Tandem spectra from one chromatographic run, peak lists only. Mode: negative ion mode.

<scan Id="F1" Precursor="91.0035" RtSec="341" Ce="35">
<mz_values>54.3768 55.5808 58.0519 58.5163 71.0811 72.0583 77.3525 79.7257 81.2646</mz_values>
<intensity_values>74 85 78 75 100 73 78 71 75</intensity_values>
</scan>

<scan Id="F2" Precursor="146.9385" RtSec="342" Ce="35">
<mz_values>61.9881</mz_values>
<intensity_values>100</intensity_values>
</scan>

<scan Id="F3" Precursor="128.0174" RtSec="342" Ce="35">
<mz_values>55.5806 62.3783 70.1271 92.8363</mz_values>
<intensity_values>87 94 100 79</intensity_values>
</scan>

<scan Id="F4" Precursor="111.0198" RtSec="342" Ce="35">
<mz_values>50.8839 52.7341 55.9044 59.6262 103.3680 111.0196</mz_values>
<intensity_values>52 51 54 59 59 100</intensity_values>
</scan>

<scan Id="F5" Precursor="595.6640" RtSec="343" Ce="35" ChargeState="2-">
<mz_values>78.9586 111.0197 158.9250 162.3172 173.5443 216.2411 272.9572 323.0290 402.9951 442.1964 595.6633 692.1694 772.6746 788.3265</mz_values>
<intensity_values>35 15 26 11 26 12 23 11 32 13 100 11 12 21</intensity_values>
</scan>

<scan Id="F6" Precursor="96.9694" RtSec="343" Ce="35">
<mz_values>67.9675 78.9588 79.9571</mz_values>
<intensity_values>7 100 40</intensity_values>
</scan>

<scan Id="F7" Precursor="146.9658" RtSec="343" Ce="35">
<mz_values>61.9881</mz_values>
<intensity_values>100</intensity_values>
</scan>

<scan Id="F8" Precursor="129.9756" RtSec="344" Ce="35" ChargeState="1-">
<mz_values>61.9881</mz_values>
<intensity_values>100</intensity_values>
</scan>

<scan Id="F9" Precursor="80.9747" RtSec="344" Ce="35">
<mz_values>51.3025 68.6094 72.8678 74.9563 78.0534</mz_values>
<intensity_values>91 100 87 75 84</intensity_values>
</scan>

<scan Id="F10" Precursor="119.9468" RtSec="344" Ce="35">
<mz_values>51.8962 53.4206 61.9881 84.1461 86.4897 87.3346 95.1399 111.5347</mz_values>
<intensity_values>10 8 100 8 7 7 7 7</intensity_values>
</scan>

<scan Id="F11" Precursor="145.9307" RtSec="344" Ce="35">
<mz_values>58.7082 61.3163 61.9881 62.6175 66.5347 67.7657 73.5008 105.9870</mz_values>
<intensity_values>22 20 100 20 18 25 22 22</intensity_values>
</scan>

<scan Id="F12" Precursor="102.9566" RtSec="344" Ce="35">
<mz_values>50.2708 56.2732 62.9430 64.3876 77.5346 90.3161 100.4493</mz_values>
<intensity_values>85 82 100 83 83 85 75</intensity_values>
</scan>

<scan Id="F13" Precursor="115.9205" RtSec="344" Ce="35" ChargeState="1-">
<mz_values>53.8165 63.0386 81.4538 99.8008 99.9253 101.6971 115.9204</mz_values>
<intensity_values>50 48 43 46 100 57 70</intensity_values>
</scan>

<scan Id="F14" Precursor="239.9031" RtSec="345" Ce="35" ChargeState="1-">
<mz_values>64.0604 90.8627 103.9029 111.0200 122.1496</mz_values>
<intensity_values>88 84 100 74 80</intensity_values>
</scan>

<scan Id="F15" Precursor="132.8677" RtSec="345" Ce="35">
<mz_values>57.3446 65.2781 87.0084 95.4879 100.9333 102.3800 132.8674</mz_values>
<intensity_values>33 40 48 30 36 29 100</intensity_values>
</scan>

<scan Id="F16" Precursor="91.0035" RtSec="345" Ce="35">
<mz_values>52.7628 72.1430 72.1841 83.3845</mz_values>
<intensity_values>86 77 100 81</intensity_values>
</scan>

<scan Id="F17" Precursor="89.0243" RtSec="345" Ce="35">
<mz_values>53.8648 58.3468 59.3517 78.4085 84.8543 89.0241</mz_values>
<intensity_values>13 13 14 14 14 100</intensity_values>
</scan>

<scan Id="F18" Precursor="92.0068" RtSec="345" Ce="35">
<mz_values>56.3437 60.7111 61.0414 77.2725 79.5583 90.3599</mz_values>
<intensity_values>89 88 100 85 89 88</intensity_values>
</scan>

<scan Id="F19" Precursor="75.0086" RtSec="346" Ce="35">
<mz_values>75.0085</mz_values>
<intensity_values>100</intensity_values>
</scan>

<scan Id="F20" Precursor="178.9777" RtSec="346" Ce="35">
<mz_values>85.9381 90.9978 134.9876 142.0962 175.1452</mz_values>
<intensity_values>16 100 81 17 20</intensity_values>
</scan>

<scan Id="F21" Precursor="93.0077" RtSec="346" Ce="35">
<mz_values>51.1853 51.9055 60.7139 62.4741</mz_values>
<intensity_values>85 81 78 100</intensity_values>
</scan>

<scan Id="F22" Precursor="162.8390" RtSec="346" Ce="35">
<mz_values>61.9880 66.5044 75.4912 104.8151 118.9921 162.8390</mz_values>
<intensity_values>45 27 31 26 45 100</intensity_values>
</scan>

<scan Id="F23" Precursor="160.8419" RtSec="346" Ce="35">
<mz_values>51.9128 79.9323 93.1007 103.9891 104.9859 118.9447 145.1380 160.8415</mz_values>
<intensity_values>35 28 31 36 37 26 30 100</intensity_values>
</scan>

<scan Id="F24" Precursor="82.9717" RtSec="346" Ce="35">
<mz_values>55.3842 55.5440 55.9378 63.3959 79.5269</mz_values>
<intensity_values>100 83 81 92 98</intensity_values>
</scan>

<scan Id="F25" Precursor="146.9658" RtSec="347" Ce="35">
<mz_values>61.9881</mz_values>
<intensity_values>100</intensity_values>
</scan>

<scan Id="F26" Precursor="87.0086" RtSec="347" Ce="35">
<mz_values>50.4199 53.4470 54.8798 68.0003 68.3853</mz_values>
<intensity_values>100 95 89 92 96</intensity_values>
</scan>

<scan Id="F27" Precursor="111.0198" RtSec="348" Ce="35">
<mz_values>50.2400 53.9767 59.8619 60.3738 111.0198</mz_values>
<intensity_values>88 96 86 84 100</intensity_values>
</scan>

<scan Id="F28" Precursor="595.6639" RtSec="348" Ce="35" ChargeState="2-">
<mz_values>57.6230 78.9586 87.5879 111.0196 158.9248 272.9566 402.9954 442.1937 595.6634 664.6143 700.0073 756.8931 1131.0542 1151.6639</mz_values>
<intensity_values>7 29 8 14 15 8 21 8 100 8 7 8 8 9</intensity_values>
</scan>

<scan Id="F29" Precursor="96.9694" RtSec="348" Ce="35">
<mz_values>72.2938 78.9588 79.9571 89.8037</mz_values>
<intensity_values>9 100 44 8</intensity_values>
</scan>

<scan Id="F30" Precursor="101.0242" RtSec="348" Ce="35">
<mz_values>54.4494 61.7415 66.9765 76.3781</mz_values>
<intensity_values>84 99 100 89</intensity_values>
</scan>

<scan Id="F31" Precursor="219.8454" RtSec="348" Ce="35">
<mz_values>67.0173 99.9453 127.9256 149.9801 150.0089</mz_values>
<intensity_values>78 91 65 89 100</intensity_values>
</scan>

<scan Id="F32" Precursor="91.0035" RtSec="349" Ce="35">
<mz_values>67.6358 74.1969</mz_values>
<intensity_values>100 75</intensity_values>
</scan>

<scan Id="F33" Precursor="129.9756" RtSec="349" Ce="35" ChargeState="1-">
<mz_values>61.9881</mz_values>
<intensity_values>100</intensity_values>
</scan>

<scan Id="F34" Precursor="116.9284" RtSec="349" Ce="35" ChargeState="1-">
<mz_values>73.0290 83.0477 99.9255 116.9283</mz_values>
<intensity_values>19 6 100 72</intensity_values>
</scan>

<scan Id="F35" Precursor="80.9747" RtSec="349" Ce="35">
<mz_values>50.1118 71.2207</mz_values>
<intensity_values>98 100</intensity_values>
</scan>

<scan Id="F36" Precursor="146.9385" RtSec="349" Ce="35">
<mz_values>61.9881</mz_values>
<intensity_values>100</intensity_values>
</scan>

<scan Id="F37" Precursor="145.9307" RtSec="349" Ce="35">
<mz_values>61.9879 79.9447 83.0499 109.9981</mz_values>
<intensity_values>100 30 35 38</intensity_values>
</scan>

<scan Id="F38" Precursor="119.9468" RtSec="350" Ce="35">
<mz_values>59.6159 61.2751 61.9881 66.5881 71.8130 79.7953 95.9220</mz_values>
<intensity_values>6 7 100 7 7 6 7</intensity_values>
</scan>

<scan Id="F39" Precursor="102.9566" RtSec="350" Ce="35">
<mz_values>66.4294 68.3968 68.7443 76.9487 79.8503 87.2580</mz_values>
<intensity_values>89 91 100 88 91 94</intensity_values>
</scan>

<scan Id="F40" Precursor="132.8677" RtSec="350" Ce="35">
<mz_values>71.1044 72.0855 87.0084 132.8675</mz_values>
<intensity_values>39 34 42 100</intensity_values>
</scan>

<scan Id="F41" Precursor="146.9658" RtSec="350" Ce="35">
<mz_values>61.9881</mz_values>
<intensity_values>100</intensity_values>
</scan>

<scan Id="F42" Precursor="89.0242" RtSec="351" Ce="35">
<mz_values>55.9296 89.0242</mz_values>
<intensity_values>20 100</intensity_values>
</scan>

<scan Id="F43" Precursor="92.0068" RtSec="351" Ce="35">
<mz_values>51.8705 55.1090 57.3701 57.8623 88.1938</mz_values>
<intensity_values>86 100 83 87 91</intensity_values>
</scan>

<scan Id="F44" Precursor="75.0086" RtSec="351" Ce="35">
<mz_values>75.0085</mz_values>
<intensity_values>100</intensity_values>
</scan>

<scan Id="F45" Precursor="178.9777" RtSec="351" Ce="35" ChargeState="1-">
<mz_values>54.9201 90.9979 105.0231 106.1177 122.9585 134.9877 169.1747</mz_values>
<intensity_values>16 95 19 15 19 100 15</intensity_values>
</scan>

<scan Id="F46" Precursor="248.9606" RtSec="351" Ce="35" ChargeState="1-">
<mz_values>92.9196 112.9854 134.1631 136.9095 199.1926</mz_values>
<intensity_values>15 100 6 18 9</intensity_values>
</scan>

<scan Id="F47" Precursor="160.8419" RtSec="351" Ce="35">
<mz_values>54.0967 76.8821 77.1779 77.2135 79.5312 80.3289 80.8620 89.5803 92.9279 138.2768 160.8417</mz_values>
<intensity_values>33 34 37 33 31 33 35 33 44 37 100</intensity_values>
</scan>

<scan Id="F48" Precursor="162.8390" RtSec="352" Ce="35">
<mz_values>61.9879 97.0883 118.9919 162.8389</mz_values>
<intensity_values>61 28 51 100</intensity_values>
</scan>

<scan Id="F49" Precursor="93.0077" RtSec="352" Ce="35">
<mz_values>62.5042 71.3919 86.6129</mz_values>
<intensity_values>100 85 93</intensity_values>
</scan>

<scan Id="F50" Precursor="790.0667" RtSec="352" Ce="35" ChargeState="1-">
<mz_values>61.9880 81.0892 124.0638 133.1717 139.1767 149.9854 149.9998 150.0071 150.0142 150.0210 200.8850 584.5459 617.2178 777.5661</mz_values>
<intensity_values>92 62 63 60 62 83 88 100 61 62 62 63 65 65</intensity_values>
</scan>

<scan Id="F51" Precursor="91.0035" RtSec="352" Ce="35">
<mz_values>54.2060 65.2872 72.4476 75.1910</mz_values>
<intensity_values>95 100 96 94</intensity_values>
</scan>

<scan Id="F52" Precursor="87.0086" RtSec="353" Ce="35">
<mz_values>66.4714 67.4803 73.0932 76.8820 78.7851 81.8891</mz_values>
<intensity_values>76 78 75 100 84 72</intensity_values>
</scan>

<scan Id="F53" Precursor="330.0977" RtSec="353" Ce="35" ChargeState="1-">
<mz_values>51.9872 61.9880 95.0314 169.1710 215.1133 240.0580 277.0729</mz_values>
<intensity_values>64 100 53 55 55 59 53</intensity_values>
</scan>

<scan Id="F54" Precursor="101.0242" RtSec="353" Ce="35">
<mz_values>54.8830 57.4508 61.0543 61.7319 64.1291 67.7352 70.2444 70.3361 87.6839 98.9898</mz_values>
<intensity_values>80 76 88 82 74 100 85 76 85 78</intensity_values>
</scan>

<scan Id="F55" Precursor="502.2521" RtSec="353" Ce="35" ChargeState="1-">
<mz_values>107.9001 183.9829 190.2034 294.7255 354.3892 405.4331 459.9709 502.2516</mz_values>
<intensity_values>22 23 31 25 29 25 25 100</intensity_values>
</scan>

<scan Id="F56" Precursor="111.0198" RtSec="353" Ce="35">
<mz_values>57.9898 62.0788 78.8779 81.0803 84.9762 86.0338 100.9146</mz_values>
<intensity_values>85 99 98 100 97 91 92</intensity_values>
</scan>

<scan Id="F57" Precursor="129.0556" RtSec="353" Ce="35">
<mz_values>51.9208 54.2087 54.2897 58.8032 61.8416 61.9880 73.6120 77.1742 79.1837 91.3109 97.5489 119.9938</mz_values>
<intensity_values>67 71 67 59 63 100 70 66 68 66 69 67</intensity_values>
</scan>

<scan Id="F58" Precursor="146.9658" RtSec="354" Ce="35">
<mz_values>61.9881</mz_values>
<intensity_values>100</intensity_values>
</scan>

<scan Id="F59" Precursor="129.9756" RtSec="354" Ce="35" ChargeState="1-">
<mz_values>61.9881</mz_values>
<intensity_values>100</intensity_values>
</scan>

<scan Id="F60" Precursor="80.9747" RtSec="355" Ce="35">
<mz_values>67.6253 68.5130 69.2396</mz_values>
<intensity_values>94 84 100</intensity_values>
</scan>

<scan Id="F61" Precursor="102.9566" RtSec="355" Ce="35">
<mz_values>60.4348 65.2857 65.6732 80.0108</mz_values>
<intensity_values>85 100 85 94</intensity_values>
</scan>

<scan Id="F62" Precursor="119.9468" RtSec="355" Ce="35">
<mz_values>61.9881 62.9570 64.0906 66.9361 71.9332 99.0512</mz_values>
<intensity_values>100 6 8 7 9 6</intensity_values>
</scan>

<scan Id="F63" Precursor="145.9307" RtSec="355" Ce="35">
<mz_values>50.9748 54.0375 54.8372 55.8725 61.9879 85.5392 100.6493 107.4850 115.7684 124.7219 141.3673 141.4098</mz_values>
<intensity_values>23 25 21 21 100 25 25 26 25 27 28 24</intensity_values>
</scan>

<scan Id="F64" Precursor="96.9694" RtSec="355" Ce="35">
<mz_values>78.9588 79.9569 84.0193</mz_values>
<intensity_values>100 37 8</intensity_values>
</scan>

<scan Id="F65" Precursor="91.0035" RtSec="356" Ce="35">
<mz_values>58.9512 68.7290 72.7001 73.9499 84.7620</mz_values>
<intensity_values>90 92 92 97 100</intensity_values>
</scan>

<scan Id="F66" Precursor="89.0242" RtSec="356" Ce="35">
<mz_values>53.7565 54.7686 59.8559 65.5519 70.2826 71.5820 72.1316 73.9290 89.0241</mz_values>
<intensity_values>19 13 16 13 15 17 14 15 100</intensity_values>
</scan>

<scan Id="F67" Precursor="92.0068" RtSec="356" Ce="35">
<mz_values>78.4625 82.6108 88.2493</mz_values>
<intensity_values>100 99 92</intensity_values>
</scan>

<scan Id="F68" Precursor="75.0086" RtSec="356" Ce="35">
<mz_values>51.5399 53.6632 56.1743 60.7819 61.6553 63.0676 64.1048 75.0085</mz_values>
<intensity_values>17 17 15 17 19 15 17 100</intensity_values>
</scan>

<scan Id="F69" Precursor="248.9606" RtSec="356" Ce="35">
<mz_values>50.0364 51.8964 60.0109 92.9194 112.9853 136.9094 160.8592 220.9675 236.7454</mz_values>
<intensity_values>8 6 6 8 100 13 7 8 6</intensity_values>
</scan>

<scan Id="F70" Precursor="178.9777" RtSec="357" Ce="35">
<mz_values>73.0590 87.9591 90.9979 108.0637 134.9877 147.0074</mz_values>
<intensity_values>19 16 91 18 100 18</intensity_values>
</scan>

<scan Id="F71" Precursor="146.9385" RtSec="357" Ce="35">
<mz_values>61.9881</mz_values>
<intensity_values>100</intensity_values>
</scan>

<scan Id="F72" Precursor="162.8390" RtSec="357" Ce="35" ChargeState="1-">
<mz_values>51.8935 56.0788 61.9880 89.8869 109.1201 118.9921 135.0447 160.8665 162.8386</mz_values>
<intensity_values>34 39 47 36 39 37 33 34 100</intensity_values>
</scan>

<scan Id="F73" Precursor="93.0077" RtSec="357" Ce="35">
<mz_values>50.2969 51.9896 56.3176 67.6609 70.2198 74.4800 74.7880 75.7475 82.2875</mz_values>
<intensity_values>96 99 95 99 92 86 100 89 100</intensity_values>
</scan>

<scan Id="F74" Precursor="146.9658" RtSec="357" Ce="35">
<mz_values>61.9881</mz_values>
<intensity_values>100</intensity_values>
</scan>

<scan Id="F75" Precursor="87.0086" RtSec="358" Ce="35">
<mz_values>51.8050 53.0151 57.7529 58.7255 76.5091</mz_values>
<intensity_values>82 100 92 92 98</intensity_values>
</scan>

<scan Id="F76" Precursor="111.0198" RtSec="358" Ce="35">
<mz_values>53.9937 61.9473 71.0468 72.8770 111.0196</mz_values>
<intensity_values>96 94 89 79 100</intensity_values>
</scan>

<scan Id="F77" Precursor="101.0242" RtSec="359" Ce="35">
<mz_values>53.7736 61.4707 62.3969 63.9269 76.3680 90.8190 95.5683 101.0239</mz_values>
<intensity_values>93 92 82 89 96 98 91 100</intensity_values>
</scan>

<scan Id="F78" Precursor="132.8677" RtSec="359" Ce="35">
<mz_values>63.1074 72.0555 76.5500 101.9334 104.3581 132.8674</mz_values>
<intensity_values>30 27 27 29 27 100</intensity_values>
</scan>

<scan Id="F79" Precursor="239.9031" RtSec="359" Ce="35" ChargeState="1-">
<mz_values>89.9770 91.9483 116.0855 129.0864</mz_values>
<intensity_values>91 80 100 99</intensity_values>
</scan>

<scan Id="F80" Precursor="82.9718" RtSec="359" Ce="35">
<mz_values>55.3287 55.7921 59.0456 59.6419</mz_values>
<intensity_values>88 80 89 100</intensity_values>
</scan>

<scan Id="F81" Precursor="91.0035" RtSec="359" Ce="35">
<mz_values>55.4119 58.8865 59.5601 64.5198 79.0341 86.8779</mz_values>
<intensity_values>85 78 81 100 83 94</intensity_values>
</scan>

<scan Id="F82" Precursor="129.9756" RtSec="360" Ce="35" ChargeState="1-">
<mz_values>61.9881</mz_values>
<intensity_values>100</intensity_values>
</scan>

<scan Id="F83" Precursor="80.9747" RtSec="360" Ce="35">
<mz_values>50.0533 56.0637 62.6224 62.8005 65.6326 65.6867 74.4428</mz_values>
<intensity_values>84 93 92 100 96 100 90</intensity_values>
</scan>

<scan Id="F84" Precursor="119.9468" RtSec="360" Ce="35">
<mz_values>51.5947 51.9038 53.7788 53.8544 60.6231 61.5830 61.9881 62.8178 65.8486 67.5041 68.7485 69.9307 70.1503 101.6117</mz_values>
<intensity_values>7 7 7 7 7 7 100 7 7 7 8 7 8 7</intensity_values>
</scan>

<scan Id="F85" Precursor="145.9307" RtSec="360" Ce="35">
<mz_values>54.7171 61.9863 61.9880 62.5884 63.2719 63.4159 64.4247 69.4706 88.9179 92.5964 106.3411 112.2253 113.8161 115.6082</mz_values>
<intensity_values>33 35 100 27 29 28 30 31 29 31 31 30 28 28</intensity_values>
</scan>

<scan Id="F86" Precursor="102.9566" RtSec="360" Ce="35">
<mz_values>61.9418 70.2045 78.8229 98.5114</mz_values>
<intensity_values>87 100 79 90</intensity_values>
</scan>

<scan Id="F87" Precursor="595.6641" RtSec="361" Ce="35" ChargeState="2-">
<mz_values>60.4736 64.1876 78.9586 83.1658 119.9468 158.9250 206.3677 272.9574 323.0290 402.9952 404.8650 595.6643 603.2619 960.9714</mz_values>
<intensity_values>13 13 49 14 13 31 13 17 15 35 18 100 15 14</intensity_values>
</scan>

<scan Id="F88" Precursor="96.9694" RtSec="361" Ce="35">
<mz_values>56.1652 58.7092 60.7553 70.4912 73.5281 73.5305 74.6338 78.9588 79.9570 80.3684</mz_values>
<intensity_values>8 9 7 7 9 7 8 100 38 8</intensity_values>
</scan>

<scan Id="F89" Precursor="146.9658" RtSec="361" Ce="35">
<mz_values>61.9881</mz_values>
<intensity_values>100</intensity_values>
</scan>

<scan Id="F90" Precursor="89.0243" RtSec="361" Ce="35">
<mz_values>51.5666 55.9794 58.3568 58.3589 59.0135 73.2332 80.7257 84.5911 86.8141 89.0241</mz_values>
<intensity_values>16 17 14 15 15 15 17 16 14 100</intensity_values>
</scan>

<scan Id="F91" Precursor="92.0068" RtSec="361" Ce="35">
<mz_values>51.7194 54.7863 59.7960 70.9209 77.2657</mz_values>
<intensity_values>93 85 86 96 100</intensity_values>
</scan>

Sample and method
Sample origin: Vibrio cholerae
Mass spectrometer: Thermo Fusion Orbitrap
Strain: N16961 background
Method: rp neg
Material: bacterial cells
Study: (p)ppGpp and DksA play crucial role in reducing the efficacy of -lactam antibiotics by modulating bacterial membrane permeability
